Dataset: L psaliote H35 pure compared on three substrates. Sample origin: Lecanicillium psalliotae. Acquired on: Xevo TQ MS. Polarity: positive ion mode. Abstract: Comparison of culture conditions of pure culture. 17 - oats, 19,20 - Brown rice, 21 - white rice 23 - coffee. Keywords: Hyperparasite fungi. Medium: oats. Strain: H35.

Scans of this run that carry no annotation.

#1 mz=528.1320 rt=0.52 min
436.904 / 7
399.102 / 16
381.103 / 7
371.079 / 14
366.389 / 6
356.061 / 6
352.934 / 8
339.102 / 9
338.092 / 51
332.912 / 6
312.065 / 13
312.002 / 64
299.021 / 6
294.105 / 18
286.025 / 14
283.048 / 22
269.022 / 18
268.014 / 100
256.994 / 7
211.911 / 15
199.022 / 6
183.031 / 6
169.019 / 7
166.990 / 8
151.013 / 9
148.986 / 12
140.985 / 10
112.957 / 9

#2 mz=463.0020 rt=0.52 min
405.038 / 8
380.028 / 6
379.025 / 11
379.008 / 6
349.015 / 6
336.036 / 7
335.033 / 7
335.015 / 8
333.017 / 11
317.023 / 9
312.005 / 10
308.001 / 11
307.000 / 100
301.025 / 44
291.025 / 14
275.031 / 7
275.006 / 6
263.009 / 12
247.029 / 8
246.004 / 9
240.018 / 11
223.962 / 11
207.971 / 11
194.964 / 8
179.970 / 6
175.084 / 7
174.073 / 6
122.023 / 17

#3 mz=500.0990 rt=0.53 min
436.074 / 18
418.064 / 71
371.048 / 14
356.130 / 28
356.113 / 11
341.025 / 12
333.015 / 13
328.046 / 16
327.078 / 14
325.014 / 12
311.997 / 20
309.046 / 11
306.999 / 29
298.035 / 10
297.029 / 42
286.025 / 10
283.056 / 14
269.017 / 9
268.013 / 100
266.028 / 11
243.083 / 13
240.031 / 9
240.018 / 18
228.031 / 10
225.075 / 14
222.037 / 12
140.981 / 12
112.958 / 17

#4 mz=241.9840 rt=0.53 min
225.030 / 17
223.054 / 8
205.011 / 8
203.991 / 21
202.994 / 17
202.002 / 21
201.003 / 34
200.977 / 14
200.002 / 100
185.986 / 9
185.972 / 8
184.979 / 15
159.000 / 10
157.999 / 9
157.988 / 30
156.030 / 8
156.011 / 19
155.972 / 27
144.985 / 9
142.990 / 9
141.997 / 45
140.986 / 28
139.979 / 36
138.969 / 9
138.005 / 9
123.984 / 7
114.941 / 8
111.985 / 8

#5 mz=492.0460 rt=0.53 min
441.812 / 7
432.046 / 7
431.023 / 12
362.043 / 15
312.991 / 6
312.003 / 21
303.025 / 7
303.001 / 9
293.017 / 10
285.101 / 8
278.006 / 15
275.023 / 9
269.015 / 10
268.014 / 100
266.013 / 7
254.991 / 11
252.992 / 11
249.027 / 6
248.993 / 6
238.978 / 5
232.025 / 12
231.020 / 16
226.977 / 6
224.991 / 5
184.964 / 10
166.993 / 6
165.996 / 9
148.990 / 7

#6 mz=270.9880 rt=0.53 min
255.060 / 5
252.115 / 9
252.104 / 23
243.051 / 5
230.974 / 5
230.046 / 4
225.030 / 5
208.002 / 5
199.997 / 7
193.067 / 5
191.034 / 12
190.015 / 12
189.011 / 17
186.988 / 11
185.986 / 87
184.986 / 8
184.032 / 5
180.958 / 5
157.991 / 15
143.001 / 9
141.994 / 100
139.978 / 7
136.063 / 6
125.997 / 9
99.948 / 8
95.953 / 6
72.937 / 8
68.049 / 6

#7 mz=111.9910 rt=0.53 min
97.012 / 13
96.012 / 100
95.019 / 76
70.032 / 75

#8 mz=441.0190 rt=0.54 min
402.036 / 5
313.031 / 6
313.007 / 10
312.004 / 41
286.027 / 8
283.053 / 6
269.016 / 16
268.013 / 100
240.020 / 11
224.026 / 5
169.024 / 5
165.995 / 8
155.972 / 13
151.005 / 8
148.989 / 7
141.996 / 5
140.989 / 7
122.977 / 8
112.957 / 15

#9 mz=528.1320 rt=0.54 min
400.110 / 11
399.113 / 26
371.081 / 23
339.091 / 15
338.091 / 83
313.002 / 11
312.067 / 17
312.005 / 64
310.047 / 10
294.101 / 41
287.025 / 10
286.023 / 15
283.052 / 16
269.010 / 21
268.013 / 100
262.927 / 11
240.020 / 34
239.030 / 14
226.067 / 11
221.996 / 9
197.969 / 12
196.006 / 9
195.029 / 10
195.016 / 12
169.008 / 10
165.994 / 10
155.978 / 14
141.991 / 15

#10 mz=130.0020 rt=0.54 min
113.045 / 11
112.039 / 100

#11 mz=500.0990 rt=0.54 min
457.044 / 11
418.093 / 11
418.065 / 77
371.073 / 18
356.127 / 33
356.113 / 11
333.012 / 17
325.023 / 11
313.009 / 18
312.001 / 51
308.011 / 11
306.999 / 24
298.038 / 13
297.030 / 27
283.058 / 11
282.092 / 11
279.014 / 13
269.020 / 26
268.014 / 100
256.009 / 23
243.078 / 16
240.016 / 25
238.975 / 23
220.029 / 15
210.894 / 13
184.963 / 12
163.010 / 13
140.990 / 16

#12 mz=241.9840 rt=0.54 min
225.029 / 11
205.007 / 11
203.994 / 16
202.986 / 18
202.000 / 28
201.003 / 22
200.971 / 19
200.002 / 100
199.012 / 8
197.013 / 15
185.985 / 15
184.979 / 25
184.027 / 8
183.024 / 14
163.057 / 8
159.966 / 14
158.996 / 15
157.993 / 30
156.987 / 10
156.007 / 18
155.972 / 21
141.994 / 30
141.980 / 8
140.987 / 16
140.005 / 10
139.979 / 47
125.999 / 10
99.946 / 10

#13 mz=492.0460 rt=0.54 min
452.068 / 9
431.026 / 18
414.019 / 8
362.043 / 16
331.955 / 7
312.002 / 34
303.010 / 20
300.992 / 8
298.992 / 7
288.040 / 20
278.008 / 10
276.043 / 7
275.029 / 11
269.017 / 12
268.014 / 100
262.006 / 9
258.031 / 8
252.995 / 20
248.995 / 14
231.019 / 34
225.999 / 9
202.988 / 8
190.987 / 8
184.962 / 10
151.007 / 21
141.995 / 7
122.979 / 9
112.959 / 11

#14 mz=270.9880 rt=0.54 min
256.015 / 4
255.064 / 6
252.116 / 5
252.103 / 22
233.988 / 5
230.982 / 5
225.054 / 4
225.029 / 5
206.973 / 4
191.033 / 12
190.015 / 7
189.011 / 16
185.986 / 100
184.985 / 4
157.992 / 9
142.997 / 6
141.995 / 54
140.989 / 6
139.977 / 8
136.060 / 11
99.947 / 6
68.053 / 4

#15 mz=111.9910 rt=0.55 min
97.015 / 46
70.030 / 100
69.032 / 25

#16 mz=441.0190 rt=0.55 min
312.006 / 22
286.024 / 6
269.017 / 11
268.013 / 100
266.018 / 4
240.017 / 19
195.995 / 6
166.991 / 7
155.974 / 8
151.006 / 6
148.994 / 6
139.980 / 4
112.956 / 7

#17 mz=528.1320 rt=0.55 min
399.111 / 19
379.961 / 6
371.074 / 12
356.060 / 12
339.090 / 10
338.090 / 32
319.991 / 7
312.072 / 7
312.005 / 53
294.113 / 9
294.057 / 13
286.026 / 15
285.010 / 7
284.020 / 7
283.050 / 11
269.012 / 12
268.086 / 7
268.015 / 100
252.005 / 8
240.018 / 22
239.009 / 10
206.013 / 7
195.066 / 7
195.031 / 7
169.008 / 7
166.997 / 7
155.973 / 8
112.959 / 15

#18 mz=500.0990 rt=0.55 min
436.072 / 18
419.063 / 13
418.067 / 60
372.031 / 11
356.127 / 26
333.005 / 24
327.015 / 13
325.014 / 29
316.021 / 21
312.004 / 52
310.099 / 12
306.994 / 22
299.001 / 12
297.025 / 37
286.027 / 20
284.053 / 11
283.047 / 12
269.006 / 18
268.062 / 10
268.011 / 100
257.069 / 11
250.997 / 17
250.953 / 17
240.031 / 13
240.019 / 12
166.020 / 11
160.998 / 14
151.008 / 20

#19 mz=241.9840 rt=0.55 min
227.050 / 6
227.034 / 6
226.034 / 8
226.018 / 10
225.033 / 11
204.000 / 8
202.990 / 14
202.004 / 23
201.007 / 5
200.992 / 9
200.973 / 14
200.048 / 5
200.001 / 100
158.008 / 9
157.990 / 12
156.984 / 13
156.026 / 7
155.973 / 16
151.008 / 6
141.995 / 19
141.981 / 6
140.988 / 19
139.981 / 34
138.971 / 6
126.054 / 8
126.026 / 5
100.961 / 7
72.938 / 8

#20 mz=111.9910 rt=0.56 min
97.087 / 11
96.005 / 100
71.958 / 20
71.035 / 19
70.035 / 39
70.028 / 20

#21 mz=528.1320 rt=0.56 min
401.087 / 17
371.073 / 20
356.056 / 20
340.095 / 10
339.099 / 11
338.092 / 42
313.004 / 11
312.004 / 32
310.072 / 11
297.026 / 8
294.104 / 16
294.090 / 9
286.027 / 18
283.055 / 13
269.011 / 12
268.015 / 100
252.006 / 8
251.088 / 10
240.011 / 17
239.058 / 10
198.047 / 9
194.052 / 9
181.029 / 9
169.012 / 13
155.975 / 16
151.009 / 8
141.992 / 12
138.970 / 13

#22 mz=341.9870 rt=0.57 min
300.038 / 9
299.040 / 16
298.037 / 100
297.034 / 12
296.040 / 5
280.026 / 23
279.019 / 8
253.034 / 5
252.032 / 34
228.979 / 12
210.970 / 10
182.975 / 13
157.990 / 8
141.995 / 17

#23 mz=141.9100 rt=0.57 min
127.056 / 9
123.043 / 100
121.974 / 14
121.055 / 6
121.033 / 7
117.073 / 39
117.016 / 20
116.014 / 15
103.959 / 21
103.021 / 10
102.953 / 21
102.018 / 33
100.959 / 82
99.968 / 35
98.965 / 10
87.043 / 9
80.953 / 11
67.053 / 24

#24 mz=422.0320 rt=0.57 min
374.043 / 15
358.031 / 14
337.028 / 16
319.024 / 58
296.019 / 23
292.996 / 13
292.032 / 38
291.039 / 27
291.027 / 80
290.024 / 91
274.018 / 14
273.012 / 80
266.920 / 20
262.001 / 15
260.999 / 13
250.006 / 33
248.016 / 16
226.984 / 29
208.993 / 19
207.996 / 12
198.980 / 11
192.983 / 11
185.985 / 18
173.979 / 21
172.975 / 24
158.987 / 16
140.004 / 13
136.062 / 100

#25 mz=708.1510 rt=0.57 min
451.063 / 25
450.058 / 94
407.076 / 6
406.070 / 13
313.004 / 10
312.003 / 59
286.026 / 10
269.016 / 9
268.103 / 17
268.014 / 100
248.995 / 12
151.007 / 6
136.063 / 20

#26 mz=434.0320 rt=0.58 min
376.999 / 20
349.006 / 21
336.029 / 14
335.993 / 13
334.992 / 100
318.015 / 43
308.030 / 13
304.008 / 13
303.024 / 13
292.043 / 13
291.003 / 65
276.037 / 16
275.032 / 57
274.025 / 39
261.998 / 18
258.017 / 17
252.988 / 13
247.010 / 21
243.990 / 46
229.009 / 19
212.002 / 37
207.989 / 16
202.993 / 15
190.980 / 13
189.986 / 14
166.011 / 13
166.003 / 32
162.076 / 16

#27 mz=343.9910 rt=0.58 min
300.038 / 9
299.040 / 24
298.037 / 100
297.035 / 8
281.029 / 6
280.027 / 20
279.019 / 7
253.035 / 8
252.031 / 23
228.980 / 10
211.976 / 5
210.969 / 8
182.972 / 11
157.990 / 5
141.995 / 11

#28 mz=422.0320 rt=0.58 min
375.038 / 24
336.024 / 16
332.026 / 19
322.028 / 30
321.011 / 21
319.016 / 32
297.028 / 16
292.026 / 19
291.035 / 15
290.023 / 100
289.047 / 17
273.023 / 17
273.003 / 45
266.024 / 16
254.996 / 18
250.011 / 49
249.007 / 22
248.993 / 38
211.017 / 21
208.999 / 50
202.981 / 30
198.977 / 27
196.993 / 16
172.980 / 29
162.990 / 19
155.992 / 16
138.974 / 22
136.063 / 91

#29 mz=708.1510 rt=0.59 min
451.058 / 22
450.057 / 100
407.066 / 5
406.068 / 11
313.008 / 7
312.004 / 62
286.023 / 8
275.032 / 4
269.014 / 12
268.103 / 16
268.014 / 91
248.992 / 13
136.061 / 22

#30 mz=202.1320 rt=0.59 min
187.030 / 5
185.980 / 7
185.103 / 5
184.050 / 5
184.006 / 13
183.021 / 11
166.987 / 5
165.072 / 17
165.042 / 7
164.064 / 5
163.005 / 6
162.995 / 5
162.009 / 5
161.996 / 7
161.078 / 5
156.101 / 11
154.960 / 5
151.013 / 8
141.999 / 5
141.989 / 8
139.982 / 7
137.048 / 6
123.116 / 7
113.959 / 7
103.090 / 7
102.092 / 100
97.965 / 7
84.082 / 6
